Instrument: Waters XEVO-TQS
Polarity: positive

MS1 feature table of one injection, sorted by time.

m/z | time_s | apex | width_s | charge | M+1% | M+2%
488.092 | 681 | 1.2e6 | 16 | - | - | -
240.598 | 683 | 1.8e6 | 16 | - | - | -
138.967 | 683 | 1.4e6 | 18 | - | - | -
278.969 | 683 | 1.4e6 | 14 | - | - | -
408.450 | 683 | 1.3e6 | 22 | - | - | -
124.160 | 683 | 1.3e6 | 28 | - | - | -
347.774 | 683 | 1.0e6 | 14 | - | - | -
166.753 | 685 | 2.0e6 | 50 | - | - | -
166.564 | 685 | 1.7e6 | 90 | - | - | -
114.394 | 685 | 1.6e6 | 104 | - | - | -
139.030 | 685 | 1.1e6 | 22 | - | - | -
163.666 | 687 | 1.2e6 | 24 | - | - | -
364.660 | 687 | 1.0e6 | 22 | - | - | -
460.557 | 689 | 1.4e6 | 16 | - | - | -
364.723 | 689 | 1.3e6 | 12 | - | - | -
137.770 | 689 | 1.3e6 | 32 | - | - | -
364.597 | 689 | 1.3e6 | 32 | - | - | -
149.804 | 689 | 1.1e6 | 14 | - | - | -
155.034 | 691 | 1.9e6 | 20 | - | - | -
167.005 | 691 | 1.8e6 | 66 | - | - | -
96.185 | 691 | 1.7e6 | 50 | - | - | -
364.912 | 691 | 1.3e6 | 30 | - | - | -
345.631 | 691 | 1.3e6 | 36 | - | - | -
240.661 | 691 | 1.1e6 | 20 | - | - | -
137.454 | 691 | 1.1e6 | 18 | - | - | -
227.618 | 693 | 1.4e6 | 46 | - | - | -
281.112 | 693 | 1.3e6 | 14 | - | - | -
278.654 | 693 | 1.3e6 | 18 | - | - | -
278.780 | 693 | 1.3e6 | 14 | - | - | -
363.085 | 693 | 1.1e6 | 10 | - | - | -
124.538 | 693 | 1.0e6 | 16 | - | - | -
141.802 | 695 | 1.1e6 | 8 | - | - | -
150.119 | 695 | 1.0e6 | 18 | - | - | -
327.800 | 697 | 1.3e6 | 36 | - | - | -
154.845 | 697 | 1.3e6 | 44 | - | - | -
96.689 | 697 | 1.1e6 | 14 | - | - | -
149.678 | 697 | 1.1e6 | 28 | - | - | -
172.865 | 699 | 1.5e6 | 98 | - | - | -
212.118 | 699 | 1.4e6 | 32 | - | - | -
317.971 | 699 | 1.2e6 | 10 | - | - | -
